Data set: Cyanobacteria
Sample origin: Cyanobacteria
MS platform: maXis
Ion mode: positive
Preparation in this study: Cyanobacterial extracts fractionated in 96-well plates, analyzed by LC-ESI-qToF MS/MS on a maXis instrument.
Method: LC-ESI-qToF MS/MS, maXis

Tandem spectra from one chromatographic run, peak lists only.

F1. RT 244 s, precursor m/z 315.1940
(102.003,114)
(105.072,105)
(119.051,111)
(150.073,116)
(151.077,105)
(159.077,145)
(175.148,103)
(191.139,103)
(197.094,169)
(225.016,107)
(227.141,120)
(235.132,233)
(237.146,244)
(248.916,105)
(272.268,101)
(273.195,145)
(275.922,105)
(282.190,138)
(297.184,277)
(300.197,149)
(313.176,363)
(315.199,999)

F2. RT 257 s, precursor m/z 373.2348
(96.084,114)
(124.960,92)
(151.035,96)
(161.094,83)
(174.177,85)
(179.143,87)
(185.130,83)
(187.968,103)
(189.050,96)
(199.106,88)
(204.073,155)
(256.255,97)
(271.156,105)
(281.088,90)
(285.110,151)
(295.178,94)
(303.154,83)
(310.013,101)
(332.669,97)
(353.162,92)
(371.162,87)
(373.234,999)

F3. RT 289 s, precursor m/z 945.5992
(211.156,323)
(229.175,323)
(247.196,142)
(251.207,258)
(259.192,127)
(269.226,217)
(279.253,146)
(291.256,356)
(309.274,269)
(325.312,171)
(326.320,129)
(331.305,950)
(332.307,242)
(349.324,999)
(350.327,213)
(353.323,137)
(365.332,136)
(367.344,290)
(503.488,134)
(635.669,335)
(641.655,135)
(659.673,133)

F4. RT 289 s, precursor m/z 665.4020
(193.144,98)
(207.200,124)
(214.192,92)
(229.182,146)
(239.023,98)
(255.213,94)
(268.267,104)
(279.187,104)
(286.233,94)
(291.260,94)
(309.373,114)
(337.219,102)
(337.323,228)
(338.336,96)
(355.344,999)
(356.349,236)
(357.361,256)
(371.863,100)
(378.317,96)
(379.351,178)
(403.376,128)
(571.472,102)

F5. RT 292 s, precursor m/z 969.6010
(211.159,94)
(223.163,116)
(229.177,120)
(241.182,89)
(251.208,116)
(269.226,158)
(291.256,293)
(292.258,98)
(309.273,177)
(331.306,708)
(332.311,190)
(347.308,92)
(349.323,999)
(350.329,250)
(355.343,128)
(367.342,270)
(368.348,88)
(503.492,127)
(583.589,96)
(623.636,105)
(641.657,114)
(659.676,104)

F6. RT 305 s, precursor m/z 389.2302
(189.089,170)
(206.128,247)
(207.098,439)
(249.145,999)
(250.149,177)
(264.171,230)
(300.170,470)
(301.174,228)
(303.156,167)
(303.188,173)
(304.199,497)
(305.173,188)
(309.203,447)
(332.159,188)
(341.170,367)
(342.172,173)
(343.183,440)
(345.207,201)
(367.184,164)
(373.234,178)
(387.213,605)
(389.229,598)

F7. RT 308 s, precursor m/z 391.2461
(189.089,57)
(206.126,159)
(207.129,46)
(249.146,999)
(250.148,125)
(262.156,47)
(264.169,82)
(302.185,54)
(303.154,166)
(304.200,222)
(305.171,121)
(343.185,91)
(345.201,98)
(371.223,42)
(372.228,51)
(373.235,68)
(389.229,284)
(391.244,278)

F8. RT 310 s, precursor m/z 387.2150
(133.064,71)
(162.111,72)
(205.121,107)
(207.102,78)
(247.130,220)
(249.144,385)
(287.160,127)
(299.116,93)
(302.182,145)
(303.150,145)
(304.196,171)
(309.203,252)
(314.179,89)
(315.159,85)
(341.170,999)
(342.176,177)
(343.187,139)
(344.184,93)
(347.183,89)
(369.207,172)
(371.220,87)
(387.213,646)

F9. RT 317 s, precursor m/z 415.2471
(192.111,81)
(193.083,113)
(221.118,110)
(227.140,59)
(229.119,199)
(233.116,236)
(234.122,178)
(245.153,77)
(262.152,91)
(284.176,112)
(310.192,70)
(327.199,120)
(328.202,518)
(329.170,85)
(329.204,105)
(335.186,81)
(345.203,172)
(346.204,68)
(369.203,135)
(373.172,78)
(397.235,94)
(415.247,999)

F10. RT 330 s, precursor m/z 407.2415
(187.074,55)
(205.089,52)
(207.098,69)
(227.135,53)
(246.126,66)
(246.157,69)
(249.146,999)
(250.148,199)
(261.150,55)
(269.076,56)
(287.161,64)
(294.146,63)
(294.184,59)
(303.193,214)
(320.199,88)
(359.187,92)
(361.200,75)
(371.221,102)
(373.222,139)
(387.208,72)
(405.273,64)
(407.243,255)

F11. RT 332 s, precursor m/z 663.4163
(195.067,141)
(213.078,160)
(221.084,481)
(236.097,155)
(239.096,594)
(251.095,415)
(252.102,213)
(257.106,639)
(269.105,999)
(270.111,205)
(275.115,192)
(285.101,140)
(287.124,239)
(333.174,266)
(334.170,143)
(351.187,534)
(357.200,377)
(369.196,220)
(373.166,190)
(381.151,160)
(421.230,213)
(433.225,230)

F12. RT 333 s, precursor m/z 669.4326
(135.080,99)
(151.036,48)
(191.068,47)
(206.127,511)
(223.129,47)
(227.097,44)
(228.109,193)
(243.094,86)
(245.113,73)
(247.129,64)
(277.213,73)
(313.178,129)
(333.206,46)
(335.218,999)
(336.221,265)
(339.185,75)
(341.214,50)
(355.157,55)
(357.202,942)
(358.205,222)
(359.218,241)
(360.221,75)

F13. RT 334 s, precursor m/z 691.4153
(48.032,100)
(151.036,152)
(152.042,110)
(161.139,188)
(180.046,100)
(190.102,112)
(191.096,108)
(228.105,210)
(229.125,100)
(333.242,106)
(335.215,172)
(341.206,134)
(357.199,999)
(358.205,212)
(359.219,186)
(371.221,102)
(375.186,134)
(375.241,104)
(379.181,494)
(381.200,342)
(382.205,128)
(393.191,150)

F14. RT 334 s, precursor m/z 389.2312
(159.074,94)
(189.087,110)
(194.085,96)
(207.095,190)
(207.134,115)
(208.105,136)
(208.143,107)
(239.095,142)
(257.107,120)
(262.152,153)
(269.107,130)
(301.139,207)
(305.178,95)
(315.192,97)
(343.189,899)
(344.189,115)
(345.207,112)
(351.185,98)
(369.195,106)
(371.222,112)
(372.226,128)
(389.231,999)

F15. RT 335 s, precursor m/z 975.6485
(221.084,172)
(239.095,311)
(251.095,658)
(257.105,248)
(269.104,449)
(285.102,252)
(287.117,249)
(311.152,149)
(333.171,684)
(334.172,163)
(349.169,149)
(351.184,999)
(352.191,191)
(357.198,193)
(369.195,306)
(451.236,278)
(463.241,150)
(533.317,233)
(545.315,210)
(645.399,162)
(663.411,264)
(664.415,177)

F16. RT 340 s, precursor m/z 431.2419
(157.100,125)
(192.108,144)
(193.082,203)
(193.112,107)
(194.090,121)
(199.070,282)
(207.096,215)
(233.112,999)
(234.118,122)
(239.098,114)
(245.113,382)
(273.144,414)
(283.129,130)
(285.143,303)
(304.156,140)
(327.190,196)
(335.219,201)
(367.184,108)
(385.196,519)
(386.194,121)
(389.350,97)
(431.242,323)

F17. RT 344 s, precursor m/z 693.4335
(189.088,247)
(191.075,101)
(193.081,97)
(211.071,348)
(230.128,285)
(231.126,96)
(247.134,106)
(252.108,130)
(270.132,103)
(271.129,113)
(279.235,97)
(293.750,101)
(341.178,155)
(341.210,158)
(357.165,155)
(357.200,244)
(359.221,999)
(360.221,191)
(375.182,117)
(381.198,675)
(382.205,108)
(421.249,103)

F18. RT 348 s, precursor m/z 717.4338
(103.976,100)
(162.879,117)
(177.099,100)
(211.073,191)
(217.087,106)
(239.067,102)
(241.210,102)
(252.119,106)
(269.105,144)
(293.107,119)
(309.195,102)
(363.189,280)
(364.186,110)
(365.132,206)
(373.232,172)
(377.230,229)
(379.111,100)
(381.199,999)
(382.204,187)
(405.187,112)
(715.395,132)
(717.430,132)

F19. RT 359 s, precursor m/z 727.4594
(156.091,64)
(190.030,61)
(208.993,61)
(219.070,67)
(317.202,72)
(320.144,69)
(333.260,78)
(343.226,92)
(344.393,64)
(373.233,122)
(374.236,111)
(377.235,111)
(389.228,197)
(391.239,150)
(392.241,124)
(393.259,159)
(415.251,109)
(421.817,63)
(625.367,74)
(677.243,68)
(707.433,65)
(727.462,999)

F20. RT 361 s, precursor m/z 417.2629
(192.116,146)
(194.093,260)
(229.113,113)
(233.113,200)
(234.121,119)
(235.130,183)
(251.157,115)
(273.145,237)
(275.158,167)
(287.160,190)
(288.169,518)
(289.173,119)
(329.170,249)
(329.207,124)
(330.216,200)
(393.206,129)
(397.197,130)
(397.235,170)
(399.249,129)
(400.251,132)
(415.245,243)
(417.261,999)

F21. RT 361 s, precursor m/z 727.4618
(142.952,51)
(171.066,52)
(202.055,63)
(219.136,51)
(229.084,57)
(275.051,52)
(319.242,62)
(373.178,83)
(373.236,360)
(374.238,295)
(375.074,63)
(375.181,70)
(375.246,174)
(389.154,58)
(391.243,125)
(393.262,65)
(408.240,52)
(416.253,78)
(459.087,58)
(585.310,62)
(663.523,64)
(727.460,999)

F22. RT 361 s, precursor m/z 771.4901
(171.074,94)
(191.103,104)
(197.067,104)
(253.088,102)
(257.068,117)
(265.176,106)
(297.231,94)
(303.205,104)
(347.163,129)
(357.184,94)
(373.231,131)
(374.243,178)
(375.187,145)
(399.250,156)
(401.261,104)
(407.245,266)
(413.237,100)
(415.269,108)
(417.263,487)
(418.262,125)
(435.280,98)
(771.491,999)

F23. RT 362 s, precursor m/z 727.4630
(143.090,46)
(165.021,66)
(177.095,71)
(273.176,44)
(283.086,61)
(345.252,49)
(367.198,57)
(373.238,359)
(374.240,159)
(375.244,102)
(377.222,47)
(378.276,49)
(390.289,45)
(391.245,179)
(392.241,79)
(393.264,46)
(413.243,44)
(415.241,84)
(432.247,49)
(577.137,50)
(707.408,48)
(727.462,999)

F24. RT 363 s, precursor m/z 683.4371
(112.047,75)
(131.085,90)
(175.963,62)
(183.034,60)
(185.149,67)
(193.161,68)
(207.070,63)
(230.121,77)
(276.158,68)
(329.224,84)
(341.208,79)
(343.223,97)
(345.238,226)
(346.238,80)
(357.166,101)
(359.219,197)
(360.225,89)
(373.236,521)
(374.241,333)
(375.178,102)
(603.387,69)
(683.436,999)

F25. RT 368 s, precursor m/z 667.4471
(191.064,365)
(209.084,193)
(213.041,147)
(239.095,762)
(257.105,825)
(275.116,416)
(276.126,132)
(303.151,158)
(335.188,453)
(336.192,135)
(353.201,999)
(354.203,135)
(357.173,414)
(359.220,439)
(371.209,420)
(372.206,181)
(375.186,128)
(376.190,142)
(393.195,140)
(439.231,140)
(535.329,190)
(557.316,186)

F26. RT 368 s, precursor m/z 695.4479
(191.067,541)
(192.072,67)
(231.098,52)
(341.206,97)
(359.219,999)
(360.222,223)
(361.233,81)
(381.202,48)

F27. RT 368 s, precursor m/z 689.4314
(107.089,127)
(147.125,99)
(191.066,218)
(195.031,206)
(213.041,182)
(231.054,109)
(253.107,116)
(257.105,282)
(275.117,152)
(339.169,106)
(353.199,160)
(355.221,162)
(357.172,408)
(357.235,119)
(359.216,201)
(371.206,213)
(373.233,999)
(374.234,349)
(375.184,467)
(376.184,228)
(393.190,112)
(557.308,124)

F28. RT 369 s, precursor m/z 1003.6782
(239.097,353)
(257.107,405)
(275.116,172)
(335.190,315)
(353.198,543)
(354.201,144)
(357.173,999)
(358.180,292)
(371.209,195)
(375.184,700)
(376.187,178)
(381.203,177)
(391.179,136)
(393.199,153)
(395.171,224)
(491.271,187)
(535.329,132)
(557.315,240)
(558.322,180)
(667.444,283)
(671.415,235)
(672.425,290)

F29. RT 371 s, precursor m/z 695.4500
(179.065,90)
(191.066,521)
(192.067,95)
(231.101,152)
(232.143,162)
(233.146,96)
(257.110,211)
(273.137,104)
(319.159,130)
(337.228,86)
(341.207,92)
(343.230,145)
(359.220,805)
(360.226,268)
(361.235,999)
(362.239,272)
(363.189,92)
(377.204,118)
(381.199,110)
(382.205,113)
(383.218,318)
(695.442,102)

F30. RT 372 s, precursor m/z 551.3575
(111.042,45)
(169.119,56)
(186.081,45)
(200.101,59)
(235.132,44)
(237.108,60)
(239.093,46)
(269.086,43)
(269.115,48)
(271.080,44)
(338.235,69)
(353.185,57)
(378.698,48)
(416.151,50)
(419.328,45)
(449.229,43)
(465.242,46)
(466.242,49)
(507.154,44)
(511.299,64)
(549.406,43)
(551.357,999)

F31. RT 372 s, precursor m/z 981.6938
(209.085,94)
(225.076,103)
(239.095,602)
(257.108,524)
(261.105,99)
(269.106,108)
(275.116,275)
(335.189,568)
(336.194,134)
(341.201,145)
(353.200,726)
(354.204,128)
(357.206,104)
(371.211,389)
(372.218,142)
(439.239,169)
(535.332,424)
(536.329,204)
(667.445,999)
(668.449,455)
(669.462,107)
(673.458,103)

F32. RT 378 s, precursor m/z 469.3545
(109.100,236)
(121.101,217)
(133.101,191)
(135.116,121)
(153.091,107)
(155.109,208)
(169.125,347)
(181.123,121)
(181.159,114)
(183.138,105)
(211.063,157)
(261.223,166)
(263.236,185)
(279.231,999)
(280.235,289)
(281.233,135)
(297.242,727)
(323.219,158)
(413.347,104)
(449.363,249)
(466.366,184)
(469.351,516)

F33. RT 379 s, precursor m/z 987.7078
(188.080,73)
(215.051,62)
(217.081,145)
(229.078,89)
(230.083,75)
(336.189,81)
(337.224,70)
(341.205,178)
(342.210,67)
(353.197,91)
(354.201,125)
(357.196,77)
(359.216,999)
(360.218,182)
(361.222,81)
(371.208,67)
(372.216,90)
(668.449,67)
(669.443,73)
(673.462,589)
(674.467,281)
(675.473,88)

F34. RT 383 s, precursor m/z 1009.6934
(197.047,126)
(215.063,152)
(217.081,206)
(229.079,347)
(230.081,117)
(336.195,109)
(341.206,476)
(342.208,114)
(353.199,157)
(359.213,634)
(371.208,115)
(377.199,195)
(381.199,304)
(383.216,245)
(565.299,170)
(673.459,113)
(691.444,105)
(692.448,129)
(695.444,999)
(696.448,486)
(697.455,325)
(698.466,128)

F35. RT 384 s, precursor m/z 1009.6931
(215.064,98)
(217.079,215)
(229.079,309)
(335.189,109)
(336.188,106)
(341.205,500)
(353.201,133)
(359.217,634)
(360.214,211)
(371.208,129)
(377.199,235)
(378.200,128)
(381.201,499)
(383.216,239)
(668.433,104)
(673.454,168)
(691.440,183)
(692.451,178)
(695.442,999)
(696.449,526)
(697.461,392)
(698.467,126)

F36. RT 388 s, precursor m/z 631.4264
(95.101,40)
(138.061,48)
(149.099,43)
(194.096,41)
(207.097,57)
(245.212,44)
(255.201,59)
(317.206,47)
(319.224,999)
(320.228,128)
(321.234,44)
(337.232,138)

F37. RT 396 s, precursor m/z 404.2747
(117.070,167)
(135.052,120)
(153.067,123)
(177.129,137)
(191.141,142)
(213.067,126)
(220.017,134)
(229.076,118)
(230.084,140)
(249.070,120)
(249.139,123)
(253.012,126)
(265.055,120)
(275.163,120)
(277.127,115)
(282.053,129)
(311.082,115)
(317.141,118)
(318.260,118)
(353.203,145)
(401.271,151)
(404.275,999)

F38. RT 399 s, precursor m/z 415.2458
(177.125,146)
(191.107,120)
(192.111,219)
(193.084,167)
(207.099,215)
(233.115,227)
(234.123,143)
(249.149,138)
(268.139,131)
(286.151,186)
(289.140,245)
(327.156,849)
(328.159,321)
(329.163,130)
(337.235,999)
(338.235,258)
(397.236,116)
(397.305,132)
(399.250,144)
(400.258,124)
(413.230,162)
(415.243,835)

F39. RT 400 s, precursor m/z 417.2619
(133.065,124)
(192.113,161)
(193.085,120)
(207.100,116)
(233.115,931)
(246.120,149)
(248.138,377)
(259.135,110)
(277.143,234)
(286.157,127)
(289.140,172)
(327.159,518)
(328.166,251)
(337.234,714)
(338.241,198)
(343.184,135)
(357.199,116)
(399.251,370)
(400.255,352)
(401.256,146)
(415.242,346)
(417.260,999)

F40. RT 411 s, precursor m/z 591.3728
(61.092,44)
(97.968,44)
(142.018,47)
(163.144,44)
(165.051,53)
(175.004,58)
(187.030,45)
(207.101,47)
(233.074,43)
(238.142,47)
(243.100,48)
(251.138,44)
(279.189,47)
(287.335,52)
(299.182,45)
(315.164,999)
(316.168,326)
(317.178,54)
(333.173,206)
(378.179,51)
(518.902,51)
(589.409,46)

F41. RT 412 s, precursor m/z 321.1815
(129.072,112)
(131.087,185)
(139.005,94)
(144.108,95)
(160.120,88)
(172.131,103)
(173.133,121)
(175.111,84)
(182.087,114)
(183.117,97)
(207.130,95)
(215.184,88)
(221.119,84)
(235.169,94)
(259.200,154)
(277.208,116)
(279.236,97)
(280.247,95)
(301.106,86)
(303.229,127)
(319.219,152)
(321.182,999)

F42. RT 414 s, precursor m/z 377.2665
(70.932,59)
(118.071,57)
(131.086,60)
(133.102,56)
(135.081,64)
(149.094,60)
(173.130,64)
(175.113,86)
(181.121,63)
(199.120,62)
(201.045,63)
(229.155,56)
(270.176,59)
(281.186,87)
(283.207,59)
(299.199,162)
(309.224,61)
(315.177,60)
(341.248,68)
(353.205,59)
(375.247,215)
(377.265,999)

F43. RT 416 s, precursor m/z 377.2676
(107.084,10)
(111.049,15)
(132.082,11)
(143.088,18)
(165.036,10)
(183.118,14)
(189.093,11)
(191.138,12)
(203.023,10)
(213.093,11)
(239.172,11)
(255.140,12)
(267.218,16)
(268.237,12)
(315.162,11)
(319.228,11)
(339.142,13)
(343.265,15)
(359.259,14)
(375.191,15)
(375.250,108)
(377.266,999)

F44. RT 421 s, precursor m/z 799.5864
(158.959,51)
(279.844,46)
(316.742,71)
(337.258,46)
(355.128,51)
(357.240,636)
(358.243,185)
(361.234,83)
(370.144,61)
(416.257,49)
(465.333,999)
(466.162,53)
(466.336,619)
(466.534,64)
(467.133,47)
(467.341,118)
(468.348,48)
(469.201,57)
(592.160,58)
(621.239,57)
(645.330,57)
(797.483,48)

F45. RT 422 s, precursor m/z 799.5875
(303.095,47)
(319.187,44)
(321.178,80)
(321.256,47)
(322.178,62)
(339.263,49)
(349.170,41)
(357.238,325)
(358.242,183)
(400.992,42)
(465.227,62)
(465.335,999)
(466.338,226)
(467.342,79)
(483.355,51)
(486.331,41)
(498.121,46)

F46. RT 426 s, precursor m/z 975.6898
(150.064,58)
(337.218,83)
(355.223,48)
(395.256,60)
(403.260,95)
(405.239,61)
(410.275,61)
(421.273,118)
(422.262,52)
(424.248,46)
(439.279,190)
(440.286,49)
(455.306,45)
(481.328,262)
(482.322,102)
(499.340,999)
(500.343,400)
(501.345,168)
(515.299,51)
(517.340,78)
(738.018,89)
(975.684,120)

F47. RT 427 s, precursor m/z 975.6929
(421.272,86)
(439.282,137)
(440.284,43)
(481.327,79)
(499.339,999)
(500.341,366)
(501.344,66)
(975.683,50)

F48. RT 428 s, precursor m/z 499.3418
(133.093,55)
(189.175,52)
(251.169,56)
(277.140,57)
(327.216,52)
(343.234,51)
(363.269,89)
(365.738,57)
(370.243,58)
(384.260,86)
(403.279,60)
(419.250,51)
(420.241,51)
(421.266,122)
(439.288,164)
(440.320,59)
(440.371,59)
(441.334,68)
(459.348,58)
(459.384,84)
(481.325,116)
(499.342,999)

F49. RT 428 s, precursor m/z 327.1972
(105.071,66)
(128.060,64)
(143.085,68)
(149.128,68)
(156.086,68)
(157.100,63)
(169.100,63)
(176.121,63)
(187.150,95)
(195.048,63)
(200.109,113)
(202.173,66)
(211.142,68)
(214.172,71)
(217.065,98)
(219.070,76)
(230.141,82)
(246.126,105)
(293.218,72)
(297.250,68)
(325.296,68)
(327.194,999)

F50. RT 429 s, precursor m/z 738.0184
(323.250,65)
(357.241,87)
(373.238,125)
(391.241,88)
(392.317,65)
(401.267,625)
(402.270,289)
(403.268,69)
(417.268,68)
(421.268,63)
(422.269,74)
(426.344,82)
(439.281,68)
(440.282,72)
(441.290,85)
(442.336,75)
(459.343,62)
(481.326,73)
(499.339,999)
(500.339,189)
(501.423,69)
(735.493,85)

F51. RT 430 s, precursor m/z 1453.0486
(337.210,43)
(338.226,67)
(377.243,74)
(405.241,51)
(420.267,47)
(421.269,197)
(422.276,50)
(439.281,178)
(463.318,45)
(481.326,249)
(482.332,107)
(499.339,999)
(500.342,397)
(501.340,95)
(975.689,510)
(976.694,297)
(977.686,157)

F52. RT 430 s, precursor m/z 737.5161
(159.084,105)
(217.115,89)
(223.130,102)
(327.188,134)
(347.184,86)
(357.239,136)
(365.285,86)
(373.240,212)
(385.236,139)
(389.176,144)
(389.206,100)
(401.266,999)
(402.269,351)
(403.259,147)
(405.232,179)
(419.699,86)
(439.272,141)
(441.324,115)
(467.232,86)
(499.339,917)
(500.342,299)
(735.529,105)

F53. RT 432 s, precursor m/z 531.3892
(124.069,56)
(207.035,56)
(315.676,69)
(343.172,70)
(348.178,63)
(358.255,77)
(372.245,62)
(393.005,57)
(401.267,56)
(415.253,59)
(428.807,64)
(434.311,63)
(439.227,58)
(439.286,77)
(456.279,59)
(462.867,62)
(464.259,63)
(467.365,59)
(469.295,60)
(527.354,62)
(529.310,63)
(531.385,999)

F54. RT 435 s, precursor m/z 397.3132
(119.082,282)
(123.095,252)
(133.101,418)
(147.115,320)
(153.069,235)
(159.115,333)
(161.132,329)
(173.129,435)
(185.133,380)
(198.137,239)
(200.983,252)
(250.154,252)
(261.235,265)
(267.201,226)
(275.106,265)
(295.869,230)
(297.150,248)
(302.277,235)
(381.317,999)
(382.314,282)
(395.247,363)
(397.308,286)

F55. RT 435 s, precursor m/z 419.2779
(131.035,68)
(131.087,65)
(135.080,65)
(187.120,65)
(193.080,69)
(195.074,69)
(203.108,92)
(205.059,65)
(209.134,76)
(257.105,102)
(266.149,79)
(283.130,73)
(284.280,63)
(331.153,86)
(333.177,66)
(339.150,68)
(340.710,96)
(361.155,65)
(373.310,82)
(397.212,68)
(417.196,73)
(419.276,999)

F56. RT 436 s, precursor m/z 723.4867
(206.128,102)
(247.131,166)
(287.161,198)
(355.225,60)
(373.235,999)
(374.240,263)

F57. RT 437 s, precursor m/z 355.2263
(110.075,9)
(142.021,8)
(142.163,8)
(143.877,9)
(173.131,8)
(184.107,8)
(215.135,9)
(229.198,8)
(245.073,10)
(248.154,9)
(285.183,8)
(287.165,9)
(295.226,9)
(300.282,9)
(306.780,8)
(313.180,24)
(315.190,10)
(332.298,13)
(335.302,13)
(353.231,10)
(353.281,11)
(355.225,999)

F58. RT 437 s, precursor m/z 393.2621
(125.064,291)
(161.094,340)
(169.095,302)
(177.100,324)
(219.796,280)
(221.173,911)
(236.164,439)
(250.174,549)
(251.183,296)
(253.183,285)
(262.177,620)
(264.198,307)
(267.156,291)
(275.159,362)
(290.211,609)
(293.170,565)
(309.225,296)
(339.415,329)
(374.301,999)
(375.309,445)
(378.009,285)
(393.259,445)

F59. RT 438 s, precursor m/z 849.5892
(72.897,83)
(207.102,76)
(247.128,215)
(249.095,86)
(279.156,80)
(288.173,184)
(314.144,76)
(315.179,76)
(355.238,171)
(369.203,81)
(370.240,81)
(371.686,84)
(373.237,999)
(374.246,185)
(375.246,167)
(376.331,78)
(392.307,117)
(439.284,146)
(499.333,173)
(500.343,125)
(528.307,84)
(651.732,90)

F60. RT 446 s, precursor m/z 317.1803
(95.085,65)
(103.005,63)
(109.101,115)
(121.099,90)
(123.115,107)
(129.069,63)
(143.085,63)
(146.110,62)
(155.140,63)
(158.112,64)
(161.133,72)
(173.133,144)
(186.103,64)
(214.088,72)
(237.126,102)
(261.223,85)
(275.201,259)
(277.216,72)
(279.234,77)
(296.177,67)
(315.226,93)
(317.179,999)

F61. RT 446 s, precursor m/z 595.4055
(315.213,42)
(317.178,999)
(318.183,194)
(319.186,62)
(335.188,442)
(336.192,64)

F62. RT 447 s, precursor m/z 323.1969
(58.914,70)
(150.136,65)
(154.128,77)
(159.099,87)
(163.118,77)
(167.018,79)
(167.052,63)
(167.144,87)
(176.116,91)
(183.115,65)
(232.084,63)
(235.960,68)
(255.150,67)
(277.204,71)
(279.222,97)
(284.129,70)
(303.140,88)
(304.188,70)
(307.268,71)
(321.180,68)
(321.255,79)
(323.197,999)

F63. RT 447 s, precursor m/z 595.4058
(128.985,51)
(135.054,58)
(206.080,62)
(262.176,81)
(262.228,64)
(265.091,102)
(277.204,58)
(285.070,64)
(316.979,54)
(317.177,999)
(318.180,481)
(319.200,71)
(323.197,96)
(335.189,527)
(336.191,126)
(336.257,66)
(347.199,53)
(355.217,63)
(391.256,53)
(459.176,66)
(481.311,57)
(516.393,54)
